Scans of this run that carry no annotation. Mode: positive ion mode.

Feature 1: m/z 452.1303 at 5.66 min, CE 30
- 112.051	10000
- 161.063	252
- 179.074	213
- 290.086	297

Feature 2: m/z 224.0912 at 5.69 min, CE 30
- 112.051	10000
- 113.048	954
- 113.054	7515

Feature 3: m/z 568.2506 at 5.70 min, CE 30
- 112.051	10000

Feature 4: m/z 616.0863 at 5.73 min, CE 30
- 82.065	486
- 85.029	854
- 87.026	687
- 127.039	347
- 128.053	1235
- 130.069	1619
- 132.048	10000
- 145.050	405
- 178.036	346
- 374.076	567

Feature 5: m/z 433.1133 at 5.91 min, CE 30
- 287.055	10000

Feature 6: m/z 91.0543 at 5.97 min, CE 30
- 65.039	1611
- 91.054	10000

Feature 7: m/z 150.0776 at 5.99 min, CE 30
- 150.078	10000
- 150.100	52
- 150.106	82

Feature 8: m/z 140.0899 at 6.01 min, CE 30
- 96.045	53
- 97.084	695
- 113.079	219
- 140.090	10000

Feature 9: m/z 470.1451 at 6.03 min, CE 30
- 130.065	10000

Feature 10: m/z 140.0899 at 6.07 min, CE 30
- 97.084	772
- 113.079	164
- 140.090	10000

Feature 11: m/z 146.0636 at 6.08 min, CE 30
- 55.055	5820
- 61.011	4399
- 65.006	961
- 81.034	995
- 82.065	4731
- 87.027	3186
- 98.060	3188
- 101.042	4209
- 129.037	897
- 146.062	10000

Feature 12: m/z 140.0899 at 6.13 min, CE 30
- 97.084	773
- 113.079	181
- 140.090	10000

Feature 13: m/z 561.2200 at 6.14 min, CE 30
- 60.056	10000

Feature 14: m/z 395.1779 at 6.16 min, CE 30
- 59.061	211
- 60.056	10000

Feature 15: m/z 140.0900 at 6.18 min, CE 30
- 97.084	770
- 113.079	226
- 140.090	10000

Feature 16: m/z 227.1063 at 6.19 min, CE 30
- 196.064	10000

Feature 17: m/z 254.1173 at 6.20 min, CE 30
- 59.061	10000

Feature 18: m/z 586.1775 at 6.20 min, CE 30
- 196.064	10000
- 391.121	643

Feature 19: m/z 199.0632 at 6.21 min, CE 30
- 71.069	57
- 100.076	167
- 101.079	659
- 115.095	304
- 155.036	92
- 199.063	10000

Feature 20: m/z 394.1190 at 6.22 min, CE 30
- 100.076	225
- 196.064	9180
- 197.067	10000
- 198.059	8091
- 199.063	7261

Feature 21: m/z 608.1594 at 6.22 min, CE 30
- 218.046	10000
- 413.103	757

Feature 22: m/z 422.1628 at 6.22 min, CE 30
- 196.043	227
- 196.064	10000
- 218.068	290
- 218.090	305
- 227.106	836

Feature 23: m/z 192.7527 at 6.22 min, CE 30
- 107.937	2322
- 133.065	3779
- 161.060	10000

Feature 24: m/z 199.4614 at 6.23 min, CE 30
- 71.068	933
- 100.076	3284
- 101.079	10000
- 110.007	936
- 115.095	4789
- 155.037	1690

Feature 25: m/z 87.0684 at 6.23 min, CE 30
- 55.075	4590
- 70.029	4512
- 70.065	10000

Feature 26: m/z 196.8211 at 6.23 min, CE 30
- 100.076	3638
- 101.079	10000
- 108.012	926
- 115.095	4649
- 152.038	963
- 153.041	1912

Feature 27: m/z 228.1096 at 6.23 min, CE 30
- 196.064	2051
- 197.067	10000

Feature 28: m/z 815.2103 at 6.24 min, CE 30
- 58.089	1550
- 113.960	1512
- 203.765	1714
- 213.900	10000
- 313.866	1639
- 321.111	1725

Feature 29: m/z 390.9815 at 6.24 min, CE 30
- 196.064	10000

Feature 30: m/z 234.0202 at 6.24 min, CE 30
- 214.097	257
- 234.020	10000

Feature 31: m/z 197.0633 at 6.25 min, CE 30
- 100.076	201
- 101.079	526
- 115.095	255
- 153.041	101
- 197.067	10000

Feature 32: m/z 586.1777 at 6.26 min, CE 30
- 196.064	10000
- 391.120	774

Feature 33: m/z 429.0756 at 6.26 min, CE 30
- 234.020	10000

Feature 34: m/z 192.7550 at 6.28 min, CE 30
- 80.035	1609
- 133.065	2072
- 143.995	1709
- 161.060	10000
- 167.931	1978

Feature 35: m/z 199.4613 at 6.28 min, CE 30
- 100.076	3498
- 101.079	10000
- 110.007	807
- 115.095	5391
- 155.036	1695

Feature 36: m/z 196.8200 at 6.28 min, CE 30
- 100.076	3507
- 101.079	10000
- 115.095	4647
- 153.041	1868

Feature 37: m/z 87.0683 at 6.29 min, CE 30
- 68.950	1161
- 70.065	10000

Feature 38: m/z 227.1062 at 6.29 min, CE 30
- 196.064	10000

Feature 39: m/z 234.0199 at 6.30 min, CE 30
- 217.605	143
- 234.020	10000

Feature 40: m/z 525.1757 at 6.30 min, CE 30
- 150.055	7417
- 168.066	10000
- 330.119	858

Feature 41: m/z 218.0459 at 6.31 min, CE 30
- 114.091	244
- 218.046	10000

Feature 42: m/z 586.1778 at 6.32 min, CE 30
- 196.064	10000
- 391.121	610

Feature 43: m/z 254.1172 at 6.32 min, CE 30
- 59.061	10000
- 254.118	230

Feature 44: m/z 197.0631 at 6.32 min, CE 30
- 100.076	190
- 101.079	499
- 108.011	56
- 115.095	232
- 153.041	89
- 197.067	10000

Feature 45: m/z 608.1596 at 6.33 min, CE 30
- 218.046	10000
- 413.102	950

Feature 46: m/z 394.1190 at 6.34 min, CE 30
- 196.064	9722
- 197.067	10000
- 198.059	8213
- 199.063	7310
- 213.096	426

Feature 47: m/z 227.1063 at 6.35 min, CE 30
- 196.064	10000

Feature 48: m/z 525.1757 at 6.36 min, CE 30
- 150.055	7422
- 168.066	10000
- 330.118	862

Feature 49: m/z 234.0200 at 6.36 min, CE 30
- 234.020	10000

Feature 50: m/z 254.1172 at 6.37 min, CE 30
- 59.061	10000

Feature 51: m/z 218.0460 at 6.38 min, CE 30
- 114.092	232
- 218.046	10000

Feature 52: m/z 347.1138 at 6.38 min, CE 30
- 152.057	10000
- 196.064	506

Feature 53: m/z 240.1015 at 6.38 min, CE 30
- 194.081	271
- 196.043	217
- 196.064	10000
- 240.104	2903

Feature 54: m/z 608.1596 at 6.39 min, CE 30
- 218.046	10000
- 413.103	594

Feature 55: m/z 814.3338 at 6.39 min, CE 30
- 287.139	1538
- 311.139	3838
- 313.155	1503
- 337.118	2074
- 339.134	2257
- 452.218	10000
- 460.187	2455
- 478.198	1664
- 575.287	2150
- 601.266	3979

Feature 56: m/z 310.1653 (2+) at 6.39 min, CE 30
- 58.065	532
- 59.073	1239
- 92.552	512
- 114.565	1249
- 126.068	1263
- 144.102	654
- 251.092	10000
- 252.095	784
- 310.165	8203
- 332.126	3958

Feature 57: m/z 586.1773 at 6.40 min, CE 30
- 196.043	208
- 196.064	10000
- 215.040	762
- 391.120	583

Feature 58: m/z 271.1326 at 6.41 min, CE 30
- 58.065	2329
- 76.076	9453
- 196.064	10000
- 271.132	265

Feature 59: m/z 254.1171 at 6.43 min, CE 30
- 59.061	10000

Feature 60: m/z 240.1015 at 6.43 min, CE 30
- 194.082	202
- 196.064	10000
- 240.103	3164

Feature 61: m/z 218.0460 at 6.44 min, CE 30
- 114.092	226
- 218.046	10000

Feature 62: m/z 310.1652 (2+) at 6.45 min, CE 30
- 58.066	614
- 59.073	1687
- 92.552	685
- 114.565	1582
- 126.068	1451
- 144.102	840
- 251.092	6548
- 310.165	10000
- 332.125	5430
- 333.128	649

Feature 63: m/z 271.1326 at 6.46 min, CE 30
- 58.065	2333
- 76.076	9214
- 196.064	10000
- 271.132	209

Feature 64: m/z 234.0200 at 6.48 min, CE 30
- 214.370	378
- 234.020	10000

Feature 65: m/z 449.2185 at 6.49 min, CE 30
- 194.129	269
- 195.113	1768
- 237.135	216
- 254.161	10000
- 303.050	398

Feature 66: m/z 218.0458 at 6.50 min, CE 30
- 114.092	173
- 218.046	10000

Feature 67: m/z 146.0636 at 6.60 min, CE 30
- 55.055	7754
- 61.011	4966
- 65.006	2111
- 82.065	4822
- 87.026	4285
- 98.060	2991
- 101.042	4131
- 101.060	1755
- 118.065	1037
- 146.062	10000

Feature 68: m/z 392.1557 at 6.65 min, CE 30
- 81.034	9058
- 126.038	2224
- 139.954	1925
- 149.024	6567
- 193.061	2440
- 196.064	10000
- 197.068	8096
- 245.155	3347
- 392.159	2688

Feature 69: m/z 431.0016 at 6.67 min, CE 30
- 84.911	10000

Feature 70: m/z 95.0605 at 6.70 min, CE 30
- 68.050	1566
- 95.060	10000

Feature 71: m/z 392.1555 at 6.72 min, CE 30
- 149.024	10000
- 219.059	8154
- 304.218	7119
- 305.287	6289
- 355.693	7744

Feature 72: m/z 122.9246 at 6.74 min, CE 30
- 80.049	10000

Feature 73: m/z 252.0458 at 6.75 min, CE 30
- 85.913	5278
- 88.104	5791
- 96.081	8569
- 105.034	10000

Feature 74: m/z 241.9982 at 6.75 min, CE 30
- 241.998	10000

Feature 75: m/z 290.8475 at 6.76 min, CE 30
- 122.925	10000
- 206.886	846

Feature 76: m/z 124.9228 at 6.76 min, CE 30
- 81.045	10000
- 82.065	1607

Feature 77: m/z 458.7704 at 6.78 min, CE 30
- 122.925	10000
- 206.886	5054
- 290.847	548

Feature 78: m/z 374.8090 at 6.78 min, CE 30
- 122.925	10000
- 206.886	4551

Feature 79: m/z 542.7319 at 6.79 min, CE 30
- 122.925	10000
- 133.101	740
- 137.096	466
- 191.144	723
- 206.886	9058
- 290.848	3713

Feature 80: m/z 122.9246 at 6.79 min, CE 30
- 52.047	9219
- 57.840	10000
- 119.792	8877

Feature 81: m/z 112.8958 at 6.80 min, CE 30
- 58.066	1106
- 70.065	8968
- 84.081	929
- 96.081	10000
- 112.896	9314

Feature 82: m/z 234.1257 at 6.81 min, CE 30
- 69.070	8046
- 170.100	8825
- 178.937	1677
- 178.955	1529
- 182.957	1566
- 200.899	1771
- 234.126	10000

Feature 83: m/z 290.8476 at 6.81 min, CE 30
- 122.925	10000
- 206.886	895

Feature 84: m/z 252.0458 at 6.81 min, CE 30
- 51.636	2323
- 53.869	2717
- 98.828	2549
- 108.018	2671
- 118.635	2786
- 158.098	3105
- 170.727	3206
- 192.263	2771
- 217.845	10000

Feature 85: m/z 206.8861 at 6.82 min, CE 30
- 122.925	10000

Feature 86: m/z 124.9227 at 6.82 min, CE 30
- 62.535	9288
- 89.740	10000

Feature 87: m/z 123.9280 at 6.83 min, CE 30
- 62.215	10000

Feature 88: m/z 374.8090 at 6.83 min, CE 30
- 122.925	10000
- 206.886	3987

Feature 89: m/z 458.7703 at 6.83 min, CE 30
- 122.925	10000
- 206.886	5132
- 290.847	555

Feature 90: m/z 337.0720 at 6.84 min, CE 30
- 81.106	97
- 337.072	10000

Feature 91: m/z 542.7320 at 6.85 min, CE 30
- 122.925	9941
- 206.886	10000
- 290.847	4087

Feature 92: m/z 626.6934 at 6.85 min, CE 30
- 122.925	9995
- 206.886	10000
- 290.847	6367
- 374.808	213

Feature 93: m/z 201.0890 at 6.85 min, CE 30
- 52.179	7647
- 52.865	8683
- 55.276	8500
- 56.200	9230
- 144.313	10000
- 196.308	8698

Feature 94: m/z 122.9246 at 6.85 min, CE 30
- 51.248	8755
- 56.204	6963
- 65.642	8086
- 69.313	9155
- 84.913	7803
- 87.977	10000
- 96.288	8296
- 108.482	8535

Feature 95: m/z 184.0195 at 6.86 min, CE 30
- 162.810	10000

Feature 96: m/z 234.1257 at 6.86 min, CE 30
- 52.989	1347
- 69.070	2396
- 170.100	2876
- 226.959	1529
- 234.125	10000

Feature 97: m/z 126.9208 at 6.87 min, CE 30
- 50.504	10000
- 51.155	7716
- 54.346	8401
- 62.518	7887
- 64.601	8541
- 111.090	8731
- 124.269	8953

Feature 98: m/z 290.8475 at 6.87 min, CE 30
- 122.925	10000
- 206.886	915

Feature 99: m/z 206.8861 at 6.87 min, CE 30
- 122.925	10000

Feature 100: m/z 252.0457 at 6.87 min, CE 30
- 59.849	891
- 60.673	809
- 71.861	928
- 138.731	849
- 150.166	850
- 203.198	813
- 212.733	10000

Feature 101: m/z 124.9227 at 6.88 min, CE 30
- 50.202	9116
- 60.138	8901
- 73.517	10000

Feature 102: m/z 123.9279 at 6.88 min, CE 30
- 77.027	10000

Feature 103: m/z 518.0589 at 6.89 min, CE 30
- 242.061	673
- 276.049	2053
- 438.102	10000

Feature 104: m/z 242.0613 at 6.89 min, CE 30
- 75.047	742
- 78.969	934
- 97.089	938
- 173.110	844
- 242.060	10000

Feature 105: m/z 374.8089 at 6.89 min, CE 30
- 122.925	10000
- 206.886	3892
- 213.304	220

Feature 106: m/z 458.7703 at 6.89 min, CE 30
- 122.925	10000
- 206.886	5684
- 290.848	579

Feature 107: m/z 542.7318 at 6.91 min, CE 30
- 122.925	10000
- 206.886	8896
- 290.847	3291

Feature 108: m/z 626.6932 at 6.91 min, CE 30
- 122.925	10000
- 206.886	8130
- 290.847	5215
- 374.811	202

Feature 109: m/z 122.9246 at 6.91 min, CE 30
- 56.266	9912
- 71.376	10000
- 116.121	8911

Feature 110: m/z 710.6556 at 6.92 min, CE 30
- 122.925	8101
- 206.886	10000
- 290.847	8237
- 374.809	501
- 458.770	384

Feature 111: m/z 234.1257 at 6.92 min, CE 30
- 50.036	1304
- 69.070	2045
- 108.981	1494
- 170.100	5806
- 187.185	1620
- 206.994	1785
- 229.249	1611
- 234.126	10000

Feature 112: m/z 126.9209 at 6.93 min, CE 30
- 99.866	10000

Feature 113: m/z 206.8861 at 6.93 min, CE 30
- 122.925	10000

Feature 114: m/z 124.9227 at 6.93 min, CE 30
- 72.399	10000
- 115.797	9316

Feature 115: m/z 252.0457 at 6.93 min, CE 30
- 72.081	10000
- 234.197	3052
- 235.180	7227

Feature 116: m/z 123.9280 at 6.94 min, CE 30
- 69.043	10000

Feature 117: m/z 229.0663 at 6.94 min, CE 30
- 63.811	1102
- 99.533	1153
- 116.071	1649
- 177.776	1082
- 218.636	4294
- 229.066	10000

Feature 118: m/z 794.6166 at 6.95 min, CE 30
- 122.925	7671
- 206.886	9780
- 290.848	10000
- 374.809	921
- 458.770	1383

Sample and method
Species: Arabidopsis thaliana
Mass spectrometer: Thermo Q Exactive HF hybrid Orbitrap
Material: plant tissue
Method: HILIC amide, positive mode
Title: Arabidopsis Nit1 knockout metabolomics
Repository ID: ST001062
